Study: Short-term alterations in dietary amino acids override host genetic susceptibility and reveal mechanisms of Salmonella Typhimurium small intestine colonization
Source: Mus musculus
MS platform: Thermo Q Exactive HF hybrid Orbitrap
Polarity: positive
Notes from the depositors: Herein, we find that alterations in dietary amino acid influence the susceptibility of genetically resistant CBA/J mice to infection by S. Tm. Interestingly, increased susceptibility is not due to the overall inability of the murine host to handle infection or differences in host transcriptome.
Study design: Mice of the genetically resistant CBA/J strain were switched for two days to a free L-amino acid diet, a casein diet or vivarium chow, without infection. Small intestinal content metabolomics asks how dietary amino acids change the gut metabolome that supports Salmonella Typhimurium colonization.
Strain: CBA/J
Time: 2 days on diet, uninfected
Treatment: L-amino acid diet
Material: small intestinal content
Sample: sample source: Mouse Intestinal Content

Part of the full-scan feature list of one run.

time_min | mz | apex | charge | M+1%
8.49 | 252.1078 | 1.3e7 | 1 | 10
8.49 | 234.0973 | 1.1e7 | - | -
8.50 | 134.0448 | 1.1e8 | - | -
8.51 | 345.2496 | 5.6e6 | 1 | 19
8.51 | 599.8564 | 5.3e7 | 2 | 66
8.51 | 400.2401 | 1.2e7 | 3 | 57
8.51 | 417.2456 | 4.7e6 | 1 | 19
8.53 | 260.1970 | 1.5e7 | 1 | 13
8.56 | 375.2238 | 6.0e6 | 1 | 17
8.57 | 439.2244 | 4.5e6 | - | -
8.60 | 134.0448 | 1.2e7 | - | -
8.61 | 274.1873 | 4.7e6 | 1 | 12
8.61 | 347.2289 | 4.1e6 | 1 | 17
8.63 | 268.1027 | 6.7e6 | - | -
8.67 | 394.7425 | 9.0e6 | 2 | 44
8.69 | 402.2710 | 4.3e6 | - | -
8.70 | 246.1813 | 1.2e7 | - | -
8.70 | 268.1027 | 9.5e6 | - | -
8.70 | 175.1442 | 4.6e6 | - | -
8.71 | 338.1821 | 9.1e6 | 1 | 17
8.71 | 246.1812 | 1.3e7 | 1 | 12
8.72 | 175.1442 | 2.3e7 | - | -
8.73 | 412.2190 | 6.4e6 | - | -
8.73 | 317.2183 | 7.9e6 | 1 | 14
8.75 | 175.1442 | 4.1e7 | 1 | 9
8.78 | 255.1451 | 5.2e6 | 1 | 12
8.78 | 277.1030 | 5.3e7 | 1 | 11
8.81 | 308.0910 | 5.8e6 | 1 | 10
8.82 | 268.1026 | 1.7e7 | - | -
8.82 | 274.1873 | 1.5e7 | 1 | 11
8.83 | 189.1598 | 2.9e7 | 1 | 11
8.85 | 268.1027 | 1.9e7 | - | -
8.85 | 360.1499 | 4.1e6 | 1 | 14
8.86 | 374.2397 | 6.0e6 | 1 | 18
8.86 | 388.2553 | 5.6e6 | 1 | 20
8.90 | 317.2183 | 5.8e6 | 1 | 15
8.93 | 184.0734 | 5.5e6 | - | -
8.94 | 238.0922 | 4.5e6 | - | -
8.95 | 303.2027 | 4.4e6 | 1 | 14
8.95 | 268.1027 | 2.3e7 | - | -
8.95 | 250.0921 | 1.1e7 | - | -
8.95 | 531.3138 | 5.3e6 | 1 | 24
9.01 | 246.1813 | 1.6e7 | 1 | 12
9.01 | 488.7279 | 1.3e7 | 2 | 52
9.02 | 220.0817 | 1.4e7 | 1 | 9
9.02 | 184.0735 | 6.8e6 | 1 | 6
9.02 | 272.1717 | 4.4e6 | 1 | 12
9.03 | 238.0922 | 5.0e6 | - | -
9.06 | 292.1027 | 8.3e6 | 1 | 11
9.06 | 375.2238 | 4.7e6 | 1 | 17
9.06 | 310.1132 | 5.4e7 | 1 | 12
9.06 | 250.0922 | 1.3e7 | 1 | 10
9.07 | 268.1027 | 2.7e7 | 1 | 10
9.10 | 347.2289 | 1.0e7 | 1 | 15
9.10 | 175.1191 | 1.0e7 | - | -
9.10 | 227.1139 | 2.0e7 | 1 | 10
9.10 | 110.0712 | 1.1e7 | - | -
9.12 | 418.2659 | 4.4e6 | 1 | 21
9.12 | 110.0712 | 1.5e7 | 1 | 6
9.13 | 156.0768 | 1.0e8 | 1 | 0
9.13 | 157.0802 | 7.0e6 | 1 | 3
9.14 | 176.1161 | 4.7e6 | - | -
9.16 | 130.0975 | 4.4e6 | - | -
9.17 | 516.8010 | 5.7e6 | 2 | 55
9.17 | 175.1189 | 5.0e8 | 1 | 6
9.17 | 176.1222 | 3.4e7 | 1 | 3
9.17 | 176.1161 | 7.5e6 | 1 | 8
9.18 | 349.2304 | 2.7e7 | 1 | 13
9.18 | 130.0975 | 5.9e6 | - | -
9.18 | 523.3422 | 4.5e6 | 1 | 18
9.24 | 176.1223 | 1.7e7 | - | -
9.26 | 176.1225 | 8.5e6 | - | -
9.27 | 272.2024 | 2.4e7 | 2 | 27
9.28 | 276.1190 | 4.3e6 | 1 | 11
9.30 | 360.2240 | 5.7e6 | 1 | 17
9.32 | 279.2103 | 5.9e6 | 2 | 31
9.33 | 147.1129 | 9.5e6 | 1 | 18
9.33 | 130.0863 | 7.3e6 | - | -
9.35 | 84.0812 | 1.4e7 | - | -
9.36 | 130.0863 | 6.7e7 | - | -
9.36 | 147.1128 | 2.1e8 | - | -
9.37 | 84.0812 | 2.6e7 | - | -
9.37 | 435.2398 | 7.7e6 | 2 | 42
9.37 | 501.3029 | 4.9e6 | - | -
9.38 | 84.0812 | 2.8e7 | 1 | 7
9.38 | 131.0896 | 8.0e6 | 1 | 4
9.39 | 147.1127 | 2.8e8 | 1 | 7
9.39 | 130.0862 | 1.3e8 | 1 | 7
9.39 | 84.0812 | 3.6e7 | 1 | 6
9.39 | 257.1243 | 7.9e6 | 1 | 11
9.39 | 129.1022 | 6.3e6 | 1 | 7
9.42 | 850.0548 | 4.4e6 | 3 | 77
9.42 | 130.0862 | 1.1e8 | - | -
9.43 | 147.1128 | 2.1e8 | - | -
9.44 | 422.7570 | 8.3e6 | 2 | 44
9.44 | 156.0768 | 4.5e6 | - | -
9.46 | 116.0705 | 5.1e6 | - | -
9.47 | 84.0812 | 1.1e7 | - | -
9.48 | 133.0971 | 7.6e6 | 1 | 7
9.48 | 301.1869 | 5.9e6 | 1 | 13
9.48 | 116.0705 | 6.1e6 | 1 | 5
9.50 | 213.0982 | 5.5e6 | 1 | 8
9.50 | 156.0769 | 4.1e6 | - | -
9.51 | 479.6051 | 4.7e6 | 3 | 84
9.52 | 227.1139 | 9.1e6 | 1 | 10
9.53 | 718.9037 | 5.5e6 | 2 | 77
9.54 | 246.1561 | 3.1e7 | 1 | 10
9.54 | 218.1500 | 1.2e7 | - | -
9.55 | 218.1500 | 1.4e7 | 1 | 10
9.58 | 406.1456 | 4.0e6 | 1 | 16
9.60 | 296.0976 | 9.4e6 | 1 | 10
9.62 | 278.0870 | 4.5e6 | - | -
9.63 | 289.1869 | 7.0e6 | 1 | 13
9.65 | 586.2890 | 5.3e6 | 2 | 59
9.66 | 333.2131 | 4.4e6 | 1 | 17
9.69 | 218.1500 | 2.9e7 | 1 | 10
9.71 | 276.1666 | 1.7e7 | 1 | 11
9.71 | 232.1405 | 4.9e6 | - | -
9.73 | 284.1353 | 7.8e6 | 1 | 13
9.74 | 222.6558 | 5.2e6 | 2 | 23
9.77 | 232.1405 | 3.2e7 | 1 | 9
9.79 | 213.0983 | 5.2e6 | 1 | 9
9.80 | 304.1615 | 6.2e6 | - | -
9.87 | 248.1605 | 6.3e6 | 1 | 13
9.90 | 204.1343 | 2.1e7 | - | -
9.91 | 318.1295 | 3.0e7 | 1 | 13
9.93 | 204.1344 | 3.4e7 | 1 | 9
9.93 | 276.1554 | 7.9e6 | 1 | 13
9.93 | 332.1928 | 7.7e6 | 1 | 14
9.93 | 663.3801 | 4.8e6 | 2 | 81
10.01 | 262.1510 | 8.7e6 | 1 | 10
10.04 | 289.1618 | 6.0e6 | 1 | 12
10.05 | 337.1715 | 2.5e8 | 1 | 13
10.05 | 275.1713 | 8.7e6 | 1 | 12
10.08 | 388.2917 | 6.6e6 | 1 | 19
10.08 | 360.1988 | 4.0e6 | 1 | 15
10.17 | 539.3300 | 5.9e6 | 1 | 25
10.18 | 234.1449 | 1.6e7 | 1 | 10
10.19 | 309.1655 | 1.6e8 | 1 | 13
10.19 | 261.1558 | 2.0e7 | 1 | 11
10.22 | 595.3247 | 6.6e6 | 1 | 20
10.27 | 241.0312 | 7.6e6 | 1 | 7
10.33 | 151.0354 | 1.2e7 | - | -
10.33 | 110.0086 | 8.1e6 | - | -
10.35 | 110.0087 | 1.9e7 | - | -
10.36 | 151.0354 | 4.1e7 | - | -
10.37 | 128.0193 | 7.6e6 | 1 | 14
10.38 | 110.0086 | 2.7e7 | - | -
10.39 | 223.9891 | 6.6e6 | 1 | 4
10.39 | 151.0354 | 4.8e7 | 1 | 5
10.39 | 110.0087 | 2.9e7 | 1 | 3
10.39 | 265.0156 | 1.1e7 | 1 | 24
10.39 | 128.0193 | 8.1e6 | 1 | 4
10.39 | 152.0362 | 6.1e6 | - | -
10.39 | 155.0302 | 5.6e6 | 1 | 12
10.40 | 169.0459 | 4.4e6 | 1 | 6
10.44 | 110.0086 | 2.3e7 | - | -
10.47 | 151.0353 | 3.8e7 | - | -
10.47 | 202.9972 | 4.9e6 | - | -
10.48 | 128.0193 | 6.7e6 | - | -
10.49 | 110.0086 | 2.3e7 | - | -
10.51 | 110.0086 | 2.1e7 | - | -
10.52 | 151.0354 | 2.9e7 | - | -
10.62 | 309.1655 | 1.5e8 | 1 | 13
10.65 | 293.1357 | 4.3e6 | 1 | 13
10.66 | 479.2902 | 8.2e6 | 2 | 45
10.66 | 472.2824 | 2.2e7 | 2 | 49
10.67 | 584.8015 | 4.7e6 | 2 | 54
10.71 | 156.5927 | 4.0e6 | 2 | 14
10.72 | 312.1778 | 2.0e7 | 1 | 13
10.80 | 146.1653 | 2.0e7 | - | -
10.80 | 465.2746 | 4.9e6 | 2 | 43
10.81 | 684.2557 | 1.1e7 | 1 | 27
10.82 | 146.1653 | 4.1e7 | - | -
10.82 | 129.1386 | 5.5e6 | - | -
10.85 | 284.1717 | 1.3e7 | 1 | 13
10.85 | 146.1652 | 6.7e7 | 1 | 8
10.87 | 129.1386 | 7.5e6 | - | -
10.89 | 146.1652 | 6.7e7 | 1 | 8
10.91 | 146.1652 | 6.0e7 | - | -
10.91 | 414.7141 | 4.5e6 | 1 | 9
10.93 | 499.2247 | 5.7e6 | 1 | 20
10.99 | 146.1652 | 4.2e7 | - | -
10.99 | 129.1386 | 4.8e6 | - | -
11.06 | 471.2185 | 2.4e7 | 1 | 20
11.06 | 346.2448 | 4.7e6 | 1 | 17
11.09 | 303.2139 | 2.1e7 | 1 | 13
11.11 | 310.1922 | 6.5e6 | 2 | 30
11.12 | 275.2078 | 2.4e7 | 1 | 13
11.14 | 84.9601 | 7.9e6 | - | -
11.15 | 125.9863 | 2.9e7 | - | -
11.17 | 125.9862 | 3.6e7 | - | -
11.17 | 84.9601 | 1.6e7 | - | -
11.18 | 84.9601 | 1.7e7 | 1 | 1
11.18 | 214.9176 | 8.1e6 | - | -
11.19 | 167.0129 | 1.8e7 | - | -
11.19 | 255.9441 | 8.0e6 | - | -
11.20 | 143.9969 | 5.0e6 | - | -
11.20 | 125.9862 | 3.9e7 | 1 | 3
11.21 | 125.9862 | 4.0e7 | - | -
11.21 | 84.9601 | 1.6e7 | - | -
11.21 | 214.9176 | 6.8e6 | 1 | 4
11.23 | 125.9862 | 3.3e7 | - | -
11.24 | 125.9862 | 2.8e7 | - | -
11.39 | 146.1653 | 4.7e6 | - | -
11.39 | 125.9863 | 4.4e6 | - | -
11.53 | 419.2612 | 5.1e6 | 1 | 18
25.20 | 74.0964 | 4.1e6 | - | -
25.24 | 74.0964 | 4.0e6 | - | -
25.40 | 74.0964 | 4.0e6 | - | -
25.52 | 74.0964 | 4.1e6 | - | -
25.64 | 74.0964 | 4.0e6 | - | -
25.67 | 74.0964 | 4.1e6 | - | -
25.75 | 74.0964 | 4.0e6 | - | -
25.78 | 74.0964 | 4.1e6 | - | -
25.81 | 74.0964 | 4.0e6 | - | -
25.85 | 74.0964 | 4.0e6 | - | -
25.87 | 74.0964 | 4.0e6 | - | -
25.90 | 74.0964 | 4.2e6 | - | -
25.95 | 74.0964 | 4.1e6 | - | -
26.01 | 74.0964 | 4.0e6 | - | -
26.02 | 74.0964 | 4.0e6 | - | -
26.04 | 74.0964 | 4.1e6 | - | -
26.06 | 74.0964 | 4.0e6 | - | -
26.10 | 74.0964 | 4.0e6 | - | -
26.11 | 74.0964 | 4.1e6 | - | -
26.14 | 74.0964 | 4.0e6 | - | -
26.17 | 74.0964 | 4.1e6 | - | -
26.19 | 74.0964 | 4.2e6 | - | -
26.25 | 74.0964 | 4.1e6 | - | -
26.27 | 74.0964 | 4.3e6 | - | -
26.30 | 74.0964 | 4.2e6 | - | -
26.31 | 74.0964 | 4.1e6 | - | -
26.36 | 74.0964 | 4.2e6 | - | -
26.38 | 74.0964 | 4.1e6 | - | -
26.39 | 74.0964 | 4.1e6 | - | -
26.41 | 74.0964 | 4.1e6 | - | -
26.44 | 74.0964 | 4.1e6 | - | -
26.48 | 74.0964 | 4.2e6 | - | -
26.50 | 74.0964 | 4.2e6 | - | -
26.56 | 74.0964 | 4.2e6 | - | -
26.57 | 74.0964 | 4.0e6 | - | -
26.58 | 74.0964 | 4.2e6 | - | -
26.62 | 74.0964 | 4.1e6 | - | -
26.64 | 74.0964 | 4.2e6 | - | -
26.65 | 74.0964 | 4.0e6 | - | -
26.68 | 74.0964 | 4.1e6 | - | -
26.71 | 74.0964 | 4.2e6 | - | -
26.73 | 74.0964 | 4.2e6 | - | -
26.79 | 74.0964 | 4.2e6 | - | -
26.79 | 74.0964 | 4.2e6 | - | -
26.82 | 74.0964 | 4.2e6 | - | -
26.83 | 74.0964 | 4.2e6 | - | -
26.86 | 74.0964 | 4.0e6 | - | -
26.89 | 74.0964 | 4.1e6 | - | -
26.93 | 74.0964 | 4.3e6 | - | -
26.96 | 74.0964 | 4.4e6 | - | -
26.98 | 74.0964 | 4.3e6 | - | -
27.05 | 74.0964 | 4.3e6 | - | -
27.08 | 74.0964 | 4.3e6 | - | -
27.10 | 74.0964 | 4.2e6 | - | -
27.11 | 74.0964 | 4.3e6 | - | -
27.18 | 74.0964 | 4.3e6 | - | -
27.20 | 74.0964 | 4.3e6 | - | -
27.21 | 74.0964 | 4.2e6 | - | -
27.23 | 74.0964 | 4.3e6 | - | -
27.23 | 74.0964 | 4.4e6 | - | -
27.25 | 74.0964 | 4.2e6 | - | -
27.27 | 74.0964 | 4.4e6 | - | -
27.29 | 74.0964 | 4.4e6 | - | -
27.32 | 74.0964 | 4.3e6 | - | -
27.34 | 74.0964 | 4.4e6 | - | -
27.37 | 74.0964 | 4.3e6 | - | -
27.38 | 74.0964 | 4.3e6 | - | -
27.39 | 74.0964 | 4.3e6 | - | -
27.40 | 74.0964 | 4.4e6 | - | -
27.44 | 74.0964 | 4.5e6 | - | -
27.48 | 74.0964 | 4.3e6 | - | -
27.50 | 74.0964 | 4.2e6 | - | -
27.55 | 74.0964 | 4.4e6 | - | -
27.57 | 74.0964 | 4.5e6 | - | -
27.59 | 74.0964 | 4.7e6 | - | -
27.60 | 74.0964 | 4.4e6 | - | -
27.64 | 74.0964 | 4.5e6 | - | -
27.67 | 74.0964 | 4.4e6 | - | -
27.68 | 74.0964 | 4.2e6 | - | -
27.73 | 74.0964 | 4.4e6 | - | -
27.78 | 74.0964 | 4.5e6 | - | -
27.79 | 74.0964 | 4.4e6 | - | -
27.82 | 74.0964 | 4.6e6 | 1 | 5
27.86 | 74.0964 | 4.4e6 | - | -
27.90 | 74.0964 | 4.6e6 | 1 | 0
27.95 | 74.0964 | 4.5e6 | - | -
27.96 | 74.0964 | 4.5e6 | - | -
27.99 | 74.0964 | 4.5e6 | - | -
28.03 | 74.0964 | 4.4e6 | - | -
28.07 | 74.0964 | 4.6e6 | - | -
28.11 | 74.0964 | 4.5e6 | - | -
28.14 | 74.0964 | 4.6e6 | 1 | 5
28.20 | 74.0964 | 4.5e6 | - | -
28.21 | 74.0964 | 4.5e6 | - | -
28.25 | 74.0964 | 4.5e6 | - | -
28.26 | 74.0964 | 4.5e6 | - | -
28.28 | 74.0964 | 4.5e6 | - | -
28.31 | 74.0964 | 4.7e6 | - | -
28.33 | 74.0964 | 4.6e6 | - | -
28.43 | 74.0964 | 4.6e6 | - | -
28.44 | 74.0964 | 4.4e6 | - | -
28.46 | 74.0964 | 4.5e6 | - | -
28.47 | 74.0964 | 4.6e6 | - | -
28.49 | 74.0964 | 4.6e6 | - | -
28.52 | 74.0964 | 4.5e6 | - | -
28.53 | 74.0964 | 4.5e6 | - | -
28.53 | 74.0964 | 4.5e6 | - | -
28.54 | 74.0964 | 4.5e6 | - | -
28.59 | 74.0964 | 4.6e6 | - | -
28.60 | 74.0964 | 4.5e6 | - | -
28.64 | 74.0964 | 4.6e6 | - | -
28.65 | 74.0964 | 4.7e6 | - | -
28.66 | 74.0964 | 4.6e6 | - | -
28.69 | 74.0964 | 4.7e6 | - | -
28.71 | 74.0964 | 4.6e6 | - | -
28.79 | 74.0964 | 4.7e6 | - | -
28.82 | 74.0964 | 4.6e6 | - | -
28.85 | 74.0964 | 4.5e6 | - | -
28.85 | 74.0964 | 4.5e6 | - | -
28.87 | 74.0964 | 4.5e6 | - | -
28.90 | 74.0964 | 4.6e6 | - | -
28.96 | 74.0964 | 4.4e6 | 1 | 0
28.97 | 74.0964 | 4.5e6 | - | -
28.99 | 74.0964 | 4.5e6 | - | -
29.15 | 74.0964 | 4.4e6 | - | -
29.17 | 74.0964 | 4.2e6 | - | -
29.18 | 74.0964 | 4.3e6 | - | -
29.23 | 74.0964 | 4.2e6 | 1 | 5
29.25 | 74.0964 | 4.3e6 | 1 | 5
29.27 | 74.0964 | 4.3e6 | - | -
29.29 | 74.0964 | 4.3e6 | - | -
29.32 | 74.0964 | 4.3e6 | - | -
29.39 | 74.0964 | 4.2e6 | - | -
29.41 | 74.0964 | 4.1e6 | - | -
29.44 | 74.0964 | 4.2e6 | - | -
29.46 | 74.0964 | 4.2e6 | - | -
29.52 | 74.0964 | 4.1e6 | - | -
29.55 | 74.0964 | 4.1e6 | - | -
29.56 | 74.0964 | 4.1e6 | - | -
29.59 | 74.0964 | 4.1e6 | - | -
29.62 | 74.0964 | 4.1e6 | - | -
29.72 | 74.0964 | 4.0e6 | - | -
29.73 | 74.0964 | 4.0e6 | - | -
29.73 | 74.0964 | 4.0e6 | - | -
29.78 | 74.0964 | 4.0e6 | - | -
